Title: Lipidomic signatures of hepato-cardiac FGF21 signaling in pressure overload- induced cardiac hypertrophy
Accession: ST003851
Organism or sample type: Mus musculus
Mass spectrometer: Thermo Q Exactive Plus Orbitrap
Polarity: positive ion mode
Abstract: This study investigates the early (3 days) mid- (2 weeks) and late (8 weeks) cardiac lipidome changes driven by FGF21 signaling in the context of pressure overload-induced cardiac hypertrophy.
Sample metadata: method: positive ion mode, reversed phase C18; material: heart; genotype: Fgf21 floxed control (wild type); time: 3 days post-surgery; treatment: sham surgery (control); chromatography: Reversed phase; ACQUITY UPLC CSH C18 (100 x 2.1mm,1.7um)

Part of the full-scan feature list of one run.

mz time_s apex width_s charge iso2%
556.4413 76 4.1e5 7 - -
302.3045 76 3.6e5 8 - -
594.3754 76 3.5e5 8 - -
696.4435 76 3.4e5 7 - -
507.3220 76 3.2e5 5 - -
580.2910 76 3.0e5 9 - -
442.3152 76 3.0e5 9 - -
599.2611 76 2.8e5 7 - -
311.2934 76 1.7e5 7 - -
702.5352 76 1.6e5 7 - -
307.2624 76 1.0e5 17 - -
934.5271 76 9.1e4 20 - -
516.3519 78 1.6e6 6 1 -
512.4148 78 5.4e5 8 - -
924.0710 78 3.1e5 6 - -
658.5090 78 2.4e5 8 - -
620.3913 78 2.4e5 6 - -
370.3670 78 1.5e5 8 - -
165.1467 78 8.8e4 133 - -
472.3260 80 8.7e5 5 - -
544.3367 80 5.9e5 12 1 -
468.3886 80 5.0e5 7 - -
652.4177 80 4.7e5 7 - -
500.3569 80 2.8e5 5 - -
614.4828 80 2.7e5 7 - -
372.3464 80 2.7e5 9 - -
606.3759 80 1.8e5 11 1 -
575.6202 80 1.7e5 10 2 -
622.3709 80 1.6e5 9 - -
446.3829 80 1.5e5 12 - -
632.3915 80 1.4e5 7 - -
766.8237 80 1.3e5 9 3 -
706.1046 80 1.0e5 7 - -
355.2883 80 1.0e5 102 - -
618.4209 80 1.0e5 7 - -
608.3919 82 9.6e5 7 1 -
336.3253 82 9.6e5 7 - -
399.3944 82 5.0e5 5 - -
424.3629 82 3.6e5 15 1 -
570.4571 82 3.3e5 8 1 -
270.3149 82 2.7e5 8 - -
575.8712 82 1.3e5 10 - -
476.3059 82 7.8e4 16 - -
480.3081 83 9.8e5 7 1 -
470.3835 83 8.1e5 5 1 -
540.3656 83 4.5e5 6 1 -
646.4075 83 2.5e5 6 - -
622.4075 83 1.7e5 9 1 -
564.3291 83 1.1e5 8 - -
256.2993 83 8.5e4 5 - -
456.3311 83 8.2e4 8 - -
352.3207 85 1.3e6 5 1 -
564.3659 85 9.0e5 6 1 27
439.4250 85 6.3e5 5 1 -
397.3784 85 3.3e5 5 - -
410.3737 85 3.2e5 5 - -
526.4310 85 3.0e5 8 - -
453.4407 85 2.4e5 5 - -
195.1226 85 1.8e5 20 - -
416.3733 85 1.8e5 16 - -
411.3939 85 1.7e5 5 - -
658.4072 85 1.5e5 7 - -
396.3580 85 1.4e5 4 - -
428.2991 85 1.2e5 5 - -
480.3444 86 1.3e6 5 1 -
681.3428 86 9.4e5 5 - -
695.3581 86 9.3e5 5 - -
710.3942 86 7.3e5 5 - -
549.3741 86 1.3e5 11 - -
382.3160 86 1.1e5 111 - -
364.3408 86 1.0e5 9 - -
319.2838 86 9.6e4 9 - -
482.4048 87 2.9e5 8 1 -
336.3102 87 1.1e5 6 - -
680.4944 87 7.7e4 5 - -
510.3997 88 8.6e5 4 1 -
538.4314 88 1.8e5 4 - -
482.3606 89 1.2e6 7 1 3
520.3400 89 7.9e5 6 1 25
300.2013 89 1.4e5 277 - -
746.5052 89 1.3e5 4 1 -
328.3208 89 1.1e5 4 - -
748.4759 89 8.1e4 5 - -
466.3740 90 9.2e5 5 1 -
412.3786 90 8.4e5 4 1 -
494.4054 90 4.4e5 5 1 -
438.3786 90 2.4e5 24 1 -
420.3321 90 1.6e5 5 - -
506.3609 90 1.0e5 5 - -
532.3380 90 1.0e5 5 - -
448.3633 90 9.6e4 4 - -
636.4683 90 7.4e4 6 - -
438.2979 91 1.9e6 5 1 -
414.3577 91 1.6e6 8 1 3
486.3944 91 1.5e5 5 - -
323.2402 91 1.3e5 4 - -
280.2633 91 1.0e5 5 - -
460.2798 91 9.9e4 5 - -
356.3523 92 3.8e5 5 1 -
286.3101 92 2.0e5 15 - -
660.4239 92 1.1e5 6 1 -
255.2317 92 8.8e4 9 - -
326.3053 92 7.4e4 4 - -
422.3478 92 6.3e5 5 1 -
450.3791 92 5.1e5 5 1 -
708.9539 92 4.4e5 5 2 -
702.4794 92 1.8e5 5 1 -
405.3211 92 1.7e5 4 - -
427.3032 92 1.3e5 4 - -
464.3949 92 1.2e5 4 - -
394.3527 92 1.2e5 17 - -
492.4262 92 9.5e4 4 - -
253.2523 92 7.7e4 10 - -
476.3142 93 3.7e5 4 1 30
508.3767 93 1.5e5 6 - -
504.3449 93 7.9e4 4 - -
536.3716 93 7.7e4 6 - -
468.3088 94 1.2e5 5 - -
464.3139 95 7.7e5 6 1 -
440.3735 95 3.5e5 9 1 -
658.4533 97 2.2e5 6 1 -
650.4399 97 1.7e5 8 1 -
354.3365 97 1.1e5 9 - -
455.3346 97 1.1e5 4 - -
372.3835 98 2.2e5 4 1 -
664.4194 98 1.1e5 5 1 -
686.4397 98 1.0e5 5 - -
760.5785 98 8.8e4 4 - -
710.4435 99 2.1e5 5 3 -
432.2876 99 1.7e5 5 1 30
533.3349 99 1.4e5 5 - -
195.1228 100 1.6e5 10 - -
533.0841 100 1.1e5 5 2 -
716.5524 100 1.4e5 5 1 -
614.4270 101 2.2e5 5 1 -
225.2089 101 1.7e5 25 - -
239.2247 101 7.9e4 25 - -
624.3876 102 1.0e5 5 - -
300.2895 103 4.0e5 4 - -
672.5261 103 1.8e5 5 1 -
382.3677 103 1.5e5 4 - -
211.1935 103 1.4e5 25 - -
704.4498 103 7.4e4 7 - -
312.3618 104 2.6e5 5 - -
184.0720 104 7.9e4 5 - -
696.4440 105 2.9e5 5 1 46
628.4988 105 2.0e5 5 1 -
608.3915 106 1.1e6 7 1 5
592.3445 106 2.2e5 8 1 -
614.3397 106 1.4e5 8 - -
427.3022 106 1.4e5 4 - -
570.3992 106 1.4e5 6 1 -
771.4522 106 1.2e5 4 - -
387.3095 106 1.2e5 5 - -
450.3778 106 1.1e5 5 - -
637.3388 106 7.9e4 6 - -
582.4230 107 1.6e6 5 1 -
1047.7335 107 1.5e6 4 1 19
388.3927 107 1.2e6 6 1 -
562.3257 107 9.8e5 5 1 8
1069.7152 107 6.7e5 4 1 -
608.3223 107 3.3e5 7 1 -
543.3434 107 3.1e5 5 2 -
584.4717 107 2.9e5 5 1 -
627.2927 107 2.8e5 6 1 -
627.4695 107 2.4e5 4 - -
552.8293 107 2.0e5 5 2 -
184.0730 107 1.9e5 5 - -
657.4799 107 1.7e5 4 - -
506.3600 107 1.6e5 7 - -
626.2950 107 1.5e5 6 - -
568.4075 107 1.4e5 4 - -
535.3539 107 1.4e5 5 2 -
552.3295 107 1.4e5 4 - -
617.2639 107 1.3e5 6 - -
815.0123 107 1.2e5 4 - -
649.2743 107 1.1e5 7 - -
805.0251 107 1.0e5 4 - -
730.5670 107 9.6e4 4 - -
326.3045 108 4.1e5 5 1 -
287.2361 108 3.3e5 7 1 -
622.4071 108 2.5e5 9 1 -
354.3358 109 3.0e5 6 1 -
369.3831 109 1.5e5 5 - -
412.3890 109 1.2e5 5 - -
660.4230 109 8.2e4 9 - -
413.4095 109 8.1e4 5 - -
550.3858 110 1.3e6 6 1 5
540.4459 110 3.1e5 5 - -
399.3939 110 1.6e5 6 - -
336.3251 110 1.4e5 6 - -
736.4756 110 1.3e5 7 - -
648.4228 110 1.2e5 6 - -
723.5298 110 1.1e5 4 - -
686.5409 110 1.1e5 4 - -
362.2681 110 1.0e5 8 - -
441.4405 110 9.8e4 5 - -
398.3736 110 7.7e4 5 - -
554.1755 111 4.5e5 5 1 -
767.5561 111 3.0e5 5 1 -
